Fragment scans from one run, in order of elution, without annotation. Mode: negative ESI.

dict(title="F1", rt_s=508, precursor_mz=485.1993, mzs=[59.015, 78.957, 96.965, 119.033, 125.026, 143.040, 145.098, 161.050, 168.050, 179.057, 198.918, 221.066, 323.027, 485.197], intensities=[3, 3, 3, 3, 3, 3, 3, 3, 3, 7, 5, 30, 5, 100])

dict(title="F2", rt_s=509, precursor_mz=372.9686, mzs=[59.015, 63.983, 78.962, 85.029, 96.971, 111.014, 112.011, 112.042, 129.016, 155.000, 155.025, 158.924, 173.004, 198.955], intensities=[19, 6, 19, 12, 19, 100, 6, 19, 6, 25, 12, 6, 6, 25])

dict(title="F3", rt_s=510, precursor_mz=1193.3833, mzs=[176.933, 194.939, 194.947, 1009.984, 1010.015, 1092.302, 1095.253, 1109.272, 1133.268, 1133.296, 1145.319, 1157.186, 1175.194, 1193.366], intensities=[1, 1, 1, 1, 1, 1, 1, 1, 1, 1, 1, 1, 1, 100])

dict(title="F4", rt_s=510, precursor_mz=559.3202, mzs=[78.961, 78.967, 96.965, 347.050, 444.943, 529.292, 541.298, 541.488, 559.318], intensities=[40, 20, 20, 20, 20, 60, 20, 20, 100])

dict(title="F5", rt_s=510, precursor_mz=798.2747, mzs=[168.041, 179.050, 323.100, 341.107, 485.154, 503.151, 503.179, 524.162, 596.178, 666.205, 687.690, 687.723, 688.202, 798.276], intensities=[55, 36, 73, 55, 55, 36, 55, 36, 55, 36, 36, 55, 36, 100])

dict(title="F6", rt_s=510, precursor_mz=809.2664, mzs=[96.967, 125.024, 168.041, 179.054, 221.062, 323.092, 341.100, 467.135, 485.147, 647.193, 647.214, 665.197, 687.705, 737.228], intensities=[25, 50, 50, 50, 25, 100, 50, 50, 100, 50, 75, 50, 50, 50])

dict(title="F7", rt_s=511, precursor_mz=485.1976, mzs=[119.035, 131.032, 134.042, 168.041, 179.048, 198.922, 221.064, 221.076, 255.085, 307.068, 323.138, 485.200], intensities=[6, 6, 6, 6, 6, 6, 18, 12, 6, 6, 6, 100])

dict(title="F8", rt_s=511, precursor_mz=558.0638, mzs=[346.059, 523.293, 558.059], intensities=[100, 20, 40])

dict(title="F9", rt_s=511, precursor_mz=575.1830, mzs=[89.025, 119.035, 179.054, 179.067, 346.056, 383.109], intensities=[33, 100, 67, 67, 33, 67])

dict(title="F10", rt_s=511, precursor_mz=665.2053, mzs=[78.959, 179.050, 261.126, 318.886, 318.893, 323.095, 328.034, 362.904, 421.963, 481.971, 482.091, 482.937, 501.944, 545.159], intensities=[50, 100, 100, 100, 100, 100, 50, 50, 50, 50, 50, 50, 50, 50])

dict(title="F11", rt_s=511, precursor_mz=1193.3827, mzs=[1010.185, 1151.405, 1151.462, 1166.266, 1176.177, 1189.661, 1193.371], intensities=[1, 1, 1, 1, 1, 1, 100])

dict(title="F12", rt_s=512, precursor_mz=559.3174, mzs=[78.957, 96.970, 115.031, 280.045, 346.036, 346.054, 347.053, 348.072, 401.246, 515.289, 529.306, 541.263, 541.299, 559.315], intensities=[6, 17, 6, 11, 6, 28, 22, 6, 6, 11, 45, 11, 17, 100])

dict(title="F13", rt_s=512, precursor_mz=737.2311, mzs=[59.017, 179.056, 263.083, 323.103, 341.110, 383.126, 485.151, 503.170, 504.163, 596.199, 596.687, 597.202, 647.197, 677.211], intensities=[18, 83, 38, 85, 65, 24, 77, 40, 24, 24, 100, 40, 24, 73])

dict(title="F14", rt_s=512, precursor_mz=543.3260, mzs=[78.957, 215.113, 314.226, 360.004, 360.836, 360.881, 422.120, 500.309, 543.321], intensities=[8, 15, 8, 8, 8, 8, 8, 8, 100])

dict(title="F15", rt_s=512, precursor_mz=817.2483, mzs=[78.956, 96.968, 179.052, 280.033, 341.108, 432.819, 485.157, 647.211, 665.216, 677.211, 677.221, 737.213, 737.270, 809.271], intensities=[10, 100, 5, 34, 15, 10, 10, 10, 15, 20, 15, 10, 10, 10])

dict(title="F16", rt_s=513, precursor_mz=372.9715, mzs=[57.038, 59.014, 67.021, 78.961, 78.968, 85.031, 96.975, 111.010, 112.039, 129.018, 154.998, 173.004, 198.956, 199.003], intensities=[3, 13, 7, 10, 3, 5, 7, 100, 11, 3, 9, 3, 17, 5])

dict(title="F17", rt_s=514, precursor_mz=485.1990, mzs=[78.959, 161.044, 179.053, 221.066, 221.078, 485.193], intensities=[20, 20, 20, 40, 20, 100])

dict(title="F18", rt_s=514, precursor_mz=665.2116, mzs=[158.929, 179.061, 261.128, 272.967, 282.046, 305.011, 323.024, 323.044, 361.997, 362.021, 384.987, 385.001, 402.992, 606.068], intensities=[5, 8, 5, 5, 11, 5, 5, 5, 5, 11, 20, 8, 8, 100])

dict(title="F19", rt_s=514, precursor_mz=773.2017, mzs=[125.021, 179.063, 306.069, 468.128, 606.058, 611.140, 611.164, 644.171, 647.196, 648.197, 665.102, 729.179, 729.438, 773.201], intensities=[9, 9, 9, 17, 17, 17, 17, 9, 17, 9, 9, 9, 9, 100])

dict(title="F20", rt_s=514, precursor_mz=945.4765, mzs=[579.904, 611.133, 773.186, 773.389, 945.488], intensities=[7, 7, 7, 7, 100])

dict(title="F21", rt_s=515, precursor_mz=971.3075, mzs=[179.048, 323.087, 413.128, 425.065, 426.008, 426.025, 485.147, 788.073, 809.250, 827.212, 827.264, 827.297, 899.258, 899.287], intensities=[33, 33, 33, 33, 67, 67, 67, 33, 67, 67, 100, 33, 67, 100])

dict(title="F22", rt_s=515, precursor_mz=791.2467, mzs=[125.024, 179.055, 242.080, 263.073, 306.057, 323.089, 341.104, 413.134, 424.973, 467.149, 485.147, 628.145, 647.203, 648.200], intensities=[43, 21, 10, 21, 10, 16, 10, 10, 10, 16, 16, 10, 100, 16])

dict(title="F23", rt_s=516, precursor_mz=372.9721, mzs=[59.011, 67.019, 78.958, 85.028, 85.033, 96.965, 111.008, 112.038, 155.005, 155.016, 155.028, 198.955, 199.003, 234.917], intensities=[10, 7, 7, 7, 5, 2, 100, 5, 28, 7, 5, 21, 5, 5])

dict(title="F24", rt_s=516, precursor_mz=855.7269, mzs=[78.962, 96.969, 110.999, 176.929, 194.942, 665.214, 745.157, 747.203, 766.177, 826.190], intensities=[19, 100, 4, 4, 11, 4, 4, 4, 4, 4])

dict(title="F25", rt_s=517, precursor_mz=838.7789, mzs=[96.967, 179.057, 263.078, 323.102, 341.107, 383.117, 485.147, 737.219, 758.220, 758.255, 758.747, 808.746, 827.236, 827.272], intensities=[30, 18, 30, 45, 100, 23, 37, 23, 30, 82, 23, 23, 23, 30])

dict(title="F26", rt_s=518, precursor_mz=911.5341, mzs=[280.030, 447.062, 510.324, 544.926, 609.068, 668.149, 728.811, 728.986, 748.121, 769.728, 782.485, 851.224, 852.204, 908.636], intensities=[29, 50, 50, 50, 50, 79, 50, 50, 100, 50, 50, 79, 50, 50])

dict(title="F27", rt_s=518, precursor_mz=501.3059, mzs=[96.965, 128.037, 195.105, 212.141, 221.058, 229.168, 238.119, 256.123, 256.141, 270.142, 300.858, 300.868, 318.855, 338.176], intensities=[34, 100, 66, 66, 34, 34, 66, 66, 34, 66, 66, 100, 66, 34])

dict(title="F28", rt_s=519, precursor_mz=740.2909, mzs=[128.033, 155.051, 272.088, 306.077, 401.127, 433.102, 435.119, 459.956, 467.080, 611.140, 706.293, 706.326, 707.294, 722.189], intensities=[34, 66, 34, 34, 34, 100, 66, 66, 66, 100, 100, 66, 66, 66])

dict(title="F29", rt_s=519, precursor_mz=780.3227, mzs=[114.061, 179.057, 263.069, 314.883, 323.090, 341.102, 378.844, 396.855, 414.023, 486.141, 587.226, 596.899, 605.297, 746.339], intensities=[34, 34, 34, 34, 34, 34, 34, 34, 34, 34, 34, 34, 34, 100])

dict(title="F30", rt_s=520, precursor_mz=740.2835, mzs=[155.047, 288.067, 306.072, 356.856, 383.117, 401.122, 433.102, 435.116, 459.956, 611.126, 706.308, 707.298, 722.185, 740.282], intensities=[9, 4, 6, 6, 4, 6, 6, 6, 4, 7, 19, 6, 6, 100])

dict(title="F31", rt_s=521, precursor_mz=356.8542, mzs=[59.015, 78.957, 96.968, 96.981, 134.046, 135.053, 222.066, 222.745, 227.128, 229.136, 236.898, 240.877, 276.855, 320.836], intensities=[60, 60, 100, 21, 21, 40, 40, 60, 40, 40, 60, 40, 40, 40])

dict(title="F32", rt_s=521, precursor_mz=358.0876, mzs=[78.951, 78.962, 96.970, 128.030, 128.040, 158.926, 159.002, 174.939, 174.950, 223.059, 271.057, 278.851, 297.066, 358.086], intensities=[13, 100, 78, 13, 13, 24, 13, 24, 37, 24, 24, 24, 24, 37])

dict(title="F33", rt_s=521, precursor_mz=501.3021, mzs=[78.962, 96.968, 128.032, 179.044, 194.020, 195.117, 210.087, 212.133, 221.064, 230.149, 238.128, 256.130, 270.154, 300.861], intensities=[66, 34, 34, 34, 34, 66, 34, 34, 34, 34, 34, 66, 66, 100])

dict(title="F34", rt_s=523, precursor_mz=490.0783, mzs=[59.010, 78.957, 78.967, 134.039, 143.043, 166.972, 209.005, 262.062, 296.049, 314.053, 314.071, 410.098, 472.055, 490.083], intensities=[25, 50, 25, 25, 25, 75, 25, 25, 75, 75, 50, 50, 75, 100])

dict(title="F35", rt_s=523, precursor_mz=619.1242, mzs=[78.959, 158.919, 184.977, 261.137, 272.085, 296.030, 314.061, 318.860, 320.878, 328.031, 490.083, 601.108, 601.122, 619.121], intensities=[15, 15, 15, 15, 15, 15, 61, 15, 15, 30, 46, 30, 61, 100])

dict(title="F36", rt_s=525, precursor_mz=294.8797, mzs=[43.002, 67.019, 85.030, 111.009, 112.013, 129.023, 136.987, 137.006, 138.990, 155.000, 155.016, 199.009], intensities=[3, 9, 5, 100, 3, 3, 4, 2, 3, 9, 5, 5])

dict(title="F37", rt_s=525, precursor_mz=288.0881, mzs=[42.005, 62.962, 68.052, 78.958, 78.974, 96.965, 100.007, 102.059, 112.042, 119.981, 154.036, 156.937, 197.964, 200.069], intensities=[4, 4, 15, 19, 4, 7, 4, 4, 100, 15, 7, 7, 7, 11])

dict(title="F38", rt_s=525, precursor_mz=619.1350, mzs=[96.968, 112.039, 112.053, 296.042, 314.051, 318.873, 328.026, 346.038, 400.798, 436.789, 462.766, 472.058, 490.084, 601.094], intensities=[52, 52, 52, 52, 100, 52, 52, 100, 52, 100, 52, 52, 100, 52])

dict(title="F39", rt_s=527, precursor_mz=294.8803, mzs=[43.001, 67.019, 78.958, 85.030, 111.008, 129.021, 136.993, 138.990, 155.000, 199.009], intensities=[5, 6, 3, 4, 100, 2, 4, 3, 8, 4])

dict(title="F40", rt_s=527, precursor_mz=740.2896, mzs=[111.008, 155.047, 199.007, 243.047, 251.068, 261.133, 306.062, 306.086, 356.879, 433.104, 611.136, 706.311, 723.238, 740.285], intensities=[15, 10, 5, 2, 5, 2, 2, 2, 5, 7, 5, 27, 5, 100])

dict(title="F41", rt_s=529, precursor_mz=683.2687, mzs=[61.992, 119.034, 150.060, 168.065, 219.111, 261.135, 262.137, 343.142, 343.158, 412.186, 605.284, 606.304, 639.256, 683.260], intensities=[4, 8, 6, 3, 3, 100, 4, 18, 8, 6, 86, 4, 4, 28])

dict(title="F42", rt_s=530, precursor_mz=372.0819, mzs=[59.016, 67.019, 78.961, 85.026, 96.971, 111.009, 128.038, 129.021, 154.022, 154.031, 155.002, 155.016, 197.962, 198.957], intensities=[5, 3, 7, 4, 5, 100, 4, 3, 3, 3, 8, 4, 9, 8])

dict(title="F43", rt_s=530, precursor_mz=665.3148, mzs=[89.031, 114.050, 114.056, 119.034, 150.056, 168.063, 219.104, 243.121, 261.133, 262.133, 318.870, 370.175, 421.966, 605.304], intensities=[3, 3, 3, 5, 5, 3, 3, 6, 100, 5, 13, 5, 5, 28])

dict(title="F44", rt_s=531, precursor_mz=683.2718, mzs=[119.034, 150.058, 219.106, 243.121, 261.133, 262.133, 343.158, 412.195, 430.200, 490.171, 605.287, 606.293, 639.274, 683.263], intensities=[3, 6, 4, 4, 100, 3, 5, 6, 4, 3, 74, 4, 4, 13])

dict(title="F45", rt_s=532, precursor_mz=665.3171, mzs=[114.055, 119.038, 150.053, 168.068, 219.106, 244.115, 261.133, 262.137, 318.883, 343.140, 412.183, 412.198, 430.212, 605.290], intensities=[4, 7, 4, 4, 5, 4, 100, 4, 8, 4, 4, 7, 4, 23])

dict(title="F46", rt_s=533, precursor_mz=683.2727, mzs=[119.037, 150.056, 168.068, 174.079, 219.108, 243.119, 261.128, 343.150, 370.167, 412.189, 605.290, 606.283, 639.295, 683.267], intensities=[4, 7, 4, 4, 4, 3, 100, 12, 3, 5, 77, 5, 5, 13])

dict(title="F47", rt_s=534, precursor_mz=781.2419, mzs=[96.961, 261.135, 396.847, 402.008, 412.189, 476.118, 490.164, 540.046, 544.762, 579.925, 605.301, 683.264, 684.256, 781.248], intensities=[5, 21, 5, 5, 5, 5, 5, 5, 5, 8, 35, 100, 8, 8])

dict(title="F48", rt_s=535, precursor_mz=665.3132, mzs=[59.016, 89.025, 96.971, 114.058, 119.034, 150.059, 219.108, 243.119, 261.130, 318.875, 343.152, 368.159, 370.164, 605.283], intensities=[2, 2, 2, 4, 5, 10, 7, 3, 100, 5, 3, 3, 3, 25])

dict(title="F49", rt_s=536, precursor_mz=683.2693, mzs=[119.036, 150.059, 174.081, 219.110, 243.123, 261.135, 343.147, 370.173, 412.189, 430.203, 605.287, 606.283, 639.266, 683.274], intensities=[9, 6, 3, 5, 3, 100, 7, 7, 15, 6, 92, 5, 8, 14])

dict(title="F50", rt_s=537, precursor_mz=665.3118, mzs=[89.021, 119.033, 150.056, 150.063, 219.112, 243.128, 261.130, 318.872, 343.152, 412.200, 430.199, 430.217, 501.934, 605.290], intensities=[3, 4, 4, 4, 11, 6, 100, 4, 5, 3, 4, 3, 3, 26])

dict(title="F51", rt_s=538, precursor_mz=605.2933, mzs=[78.962, 96.974, 158.922, 219.110, 261.137, 264.029, 272.957, 282.039, 300.047, 305.018, 323.031, 362.002, 384.984, 402.992], intensities=[4, 3, 5, 9, 41, 6, 9, 33, 11, 6, 28, 40, 100, 39])

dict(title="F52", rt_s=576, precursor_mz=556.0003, mzs=[78.956, 154.060, 178.986, 315.867, 331.959, 393.969, 413.952, 475.999, 493.977, 515.994, 535.963, 535.996, 554.226, 554.292], intensities=[7, 7, 7, 7, 7, 63, 13, 100, 13, 13, 25, 61, 13, 13])

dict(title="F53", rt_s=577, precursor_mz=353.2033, mzs=[59.011, 60.991, 78.962, 79.954, 96.961, 96.971, 116.067, 132.050, 143.052, 154.060, 154.948, 177.038, 188.939, 353.200], intensities=[18, 9, 27, 9, 36, 27, 9, 9, 36, 9, 9, 18, 27, 100])

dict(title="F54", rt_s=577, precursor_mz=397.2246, mzs=[59.012, 61.987, 78.953, 78.963, 96.961, 96.975, 131.087, 134.042, 180.065, 232.907, 258.874, 300.856, 353.194, 397.230], intensities=[24, 13, 13, 13, 24, 13, 13, 13, 13, 13, 37, 24, 24, 100])

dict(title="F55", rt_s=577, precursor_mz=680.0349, mzs=[59.016, 556.000, 557.007], intensities=[8, 100, 2])

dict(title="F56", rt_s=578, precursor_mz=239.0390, mzs=[61.988, 64.952, 71.987, 74.009, 74.015, 74.989, 78.958, 80.963, 86.024, 120.015, 154.060, 158.927, 220.861, 223.026], intensities=[15, 15, 15, 100, 15, 15, 44, 15, 15, 44, 30, 30, 74, 30])

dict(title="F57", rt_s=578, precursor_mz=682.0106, mzs=[59.016, 60.995, 61.991, 141.017, 353.194, 353.207, 448.004, 458.838, 493.992, 540.007, 555.993, 556.981, 557.004, 557.989], intensities=[21, 100, 67, 10, 31, 10, 21, 10, 52, 31, 96, 21, 21, 21])

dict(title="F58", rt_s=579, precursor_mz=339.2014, mzs=[59.011, 61.988, 78.959, 96.971, 154.053, 154.066, 164.040, 174.991, 178.918, 183.014, 196.923, 293.179, 320.868, 339.200], intensities=[8, 8, 12, 8, 4, 4, 4, 4, 12, 8, 4, 8, 8, 100])

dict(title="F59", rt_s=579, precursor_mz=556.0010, mzs=[118.051, 339.203, 373.962, 393.977, 399.887, 410.958, 413.968, 460.791, 475.989, 493.958, 493.980, 515.990, 535.989, 556.000], intensities=[1, 1, 1, 4, 1, 1, 1, 1, 7, 1, 1, 2, 9, 100])

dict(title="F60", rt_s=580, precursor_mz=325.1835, mzs=[59.010, 61.989, 72.991, 78.961, 120.977, 131.080, 183.014, 243.047, 293.165, 325.179], intensities=[14, 14, 14, 29, 14, 14, 29, 14, 14, 100])

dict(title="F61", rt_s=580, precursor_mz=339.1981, mzs=[59.010, 59.017, 61.988, 78.957, 98.957, 154.064, 174.943, 178.055, 178.913, 183.012, 302.845, 320.888, 325.174, 339.200], intensities=[7, 13, 13, 13, 7, 7, 7, 7, 7, 7, 20, 13, 13, 100])

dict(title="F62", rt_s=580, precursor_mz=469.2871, mzs=[59.010, 78.956, 282.897, 294.068, 316.046, 326.031, 390.002, 469.287], intensities=[11, 11, 11, 11, 11, 23, 11, 100])

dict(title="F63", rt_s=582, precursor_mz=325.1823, mzs=[59.014, 78.958, 96.963, 96.971, 96.976, 122.981, 154.060, 168.003, 171.997, 180.918, 183.003, 184.019, 194.905, 197.030], intensities=[100, 60, 21, 40, 21, 21, 21, 21, 21, 21, 40, 40, 21, 21])

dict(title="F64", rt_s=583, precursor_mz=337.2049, mzs=[59.017, 74.025, 78.956, 93.038, 96.965, 154.057, 196.927, 198.908, 258.915, 274.879, 275.867, 275.886, 318.888, 337.205], intensities=[18, 9, 9, 9, 28, 9, 9, 9, 18, 46, 18, 18, 37, 100])

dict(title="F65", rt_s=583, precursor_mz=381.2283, mzs=[42.997, 59.013, 78.951, 96.954, 200.958, 242.874, 260.879, 272.088, 280.891, 281.888, 318.845, 318.888, 339.192, 381.230], intensities=[8, 8, 8, 8, 8, 15, 8, 15, 23, 8, 15, 23, 23, 100])

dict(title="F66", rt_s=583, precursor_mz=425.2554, mzs=[96.960, 105.994, 111.004, 128.030, 134.042, 158.926, 179.046, 226.079, 248.756, 293.167, 293.186, 304.059, 312.941, 425.254], intensities=[11, 11, 11, 11, 11, 22, 11, 11, 11, 11, 22, 11, 11, 100])

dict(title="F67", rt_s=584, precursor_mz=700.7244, mzs=[564.905, 582.757, 604.713, 620.741, 646.710, 646.738, 646.760, 664.671, 664.700, 664.740, 664.762, 664.783, 665.747, 682.728], intensities=[50, 50, 100, 50, 50, 50, 50, 50, 100, 50, 50, 50, 50, 50])

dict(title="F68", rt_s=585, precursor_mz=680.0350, mzs=[59.016, 475.983, 556.000, 556.994, 557.021], intensities=[10, 2, 100, 4, 2])

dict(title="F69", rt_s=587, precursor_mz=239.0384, mzs=[61.989, 74.007, 74.989, 78.958, 93.050, 108.057, 109.043, 110.068, 116.928, 137.034, 154.065, 207.041, 220.855, 223.030], intensities=[25, 25, 25, 25, 50, 25, 25, 25, 25, 50, 75, 50, 100, 100])

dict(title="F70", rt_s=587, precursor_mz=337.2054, mzs=[42.004, 42.998, 59.013, 96.965, 122.979, 236.885, 237.904, 258.926, 274.883, 275.876, 275.886, 300.863, 318.893, 337.202], intensities=[9, 19, 19, 28, 9, 9, 9, 19, 37, 19, 9, 9, 46, 100])

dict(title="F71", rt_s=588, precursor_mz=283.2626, mzs=[43.000, 61.987, 78.959, 96.968, 283.260], intensities=[3, 6, 3, 3, 100])

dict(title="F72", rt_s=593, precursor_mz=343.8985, mzs=[43.000, 59.015, 61.992, 78.957, 96.961, 100.935, 107.042, 176.045, 188.931, 214.921, 240.900, 242.034, 258.926, 284.264], intensities=[14, 14, 66, 14, 14, 14, 14, 24, 14, 14, 24, 14, 100, 38])

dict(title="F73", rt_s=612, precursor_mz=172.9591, mzs=[76.969, 136.937, 154.948], intensities=[25, 100, 20])

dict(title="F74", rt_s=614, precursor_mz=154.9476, mzs=[59.014, 76.970, 136.934], intensities=[100, 8, 5])

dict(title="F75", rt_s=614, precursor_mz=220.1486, mzs=[42.003, 42.999, 61.987, 61.997, 79.958, 108.023, 121.068, 134.039, 135.970, 148.054, 149.059, 154.951, 205.121, 220.150], intensities=[6, 6, 41, 6, 11, 17, 17, 11, 22, 100, 91, 11, 95, 78])

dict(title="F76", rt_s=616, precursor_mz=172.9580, mzs=[76.972, 136.935, 154.946], intensities=[21, 100, 26])

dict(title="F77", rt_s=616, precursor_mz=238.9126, mzs=[59.966, 74.993, 91.020, 116.928, 136.937, 142.927, 149.008, 154.946, 157.127, 176.890, 194.903, 207.003, 207.045, 223.028], intensities=[10, 21, 10, 56, 10, 19, 14, 14, 10, 22, 44, 14, 20, 100])

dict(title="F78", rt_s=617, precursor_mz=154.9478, mzs=[59.014, 76.970, 136.935], intensities=[100, 10, 6])

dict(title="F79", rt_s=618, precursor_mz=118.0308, mzs=[61.989, 84.932, 90.037, 99.930, 100.929, 118.028], intensities=[3, 2, 5, 3, 100, 5])

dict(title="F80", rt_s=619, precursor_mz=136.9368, mzs=[65.040, 66.016, 76.972, 77.960, 78.961, 79.960, 93.032, 94.980, 99.925, 101.929, 108.026, 136.939], intensities=[10, 18, 100, 10, 10, 10, 46, 18, 28, 10, 10, 28])

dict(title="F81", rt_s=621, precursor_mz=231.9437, mzs=[61.989], intensities=[100])

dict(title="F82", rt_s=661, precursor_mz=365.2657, mzs=[59.015, 61.989, 83.049, 96.960, 116.927, 119.936, 119.945, 121.030, 121.945, 126.058, 135.941, 146.969, 265.156, 283.265], intensities=[28, 100, 10, 25, 10, 6, 15, 6, 10, 6, 6, 26, 15, 36])

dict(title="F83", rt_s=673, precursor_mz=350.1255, mzs=[59.013, 59.018, 61.990, 62.992, 96.961, 119.948, 121.943, 146.968, 188.944, 244.901, 264.908, 265.148, 266.138, 294.899], intensities=[6, 6, 100, 3, 26, 12, 16, 100, 12, 6, 6, 84, 6, 10])

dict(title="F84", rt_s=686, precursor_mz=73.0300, mzs=[44.997, 73.029], intensities=[50, 100])

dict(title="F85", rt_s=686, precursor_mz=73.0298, mzs=[55.017, 73.028], intensities=[16, 100])

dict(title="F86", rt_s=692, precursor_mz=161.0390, mzs=[42.000, 59.018, 60.994, 99.928, 116.928, 117.929, 123.908, 125.901, 142.926], intensities=[3, 3, 3, 41, 100, 5, 4, 5, 4])

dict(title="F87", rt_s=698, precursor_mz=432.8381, mzs=[59.014, 61.990, 116.927, 119.948, 146.968, 334.889, 396.824], intensities=[9, 42, 3, 11, 100, 3, 3])

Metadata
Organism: Homo sapiens
Acquired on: ABI Sciex 6600 TripleTOF
Study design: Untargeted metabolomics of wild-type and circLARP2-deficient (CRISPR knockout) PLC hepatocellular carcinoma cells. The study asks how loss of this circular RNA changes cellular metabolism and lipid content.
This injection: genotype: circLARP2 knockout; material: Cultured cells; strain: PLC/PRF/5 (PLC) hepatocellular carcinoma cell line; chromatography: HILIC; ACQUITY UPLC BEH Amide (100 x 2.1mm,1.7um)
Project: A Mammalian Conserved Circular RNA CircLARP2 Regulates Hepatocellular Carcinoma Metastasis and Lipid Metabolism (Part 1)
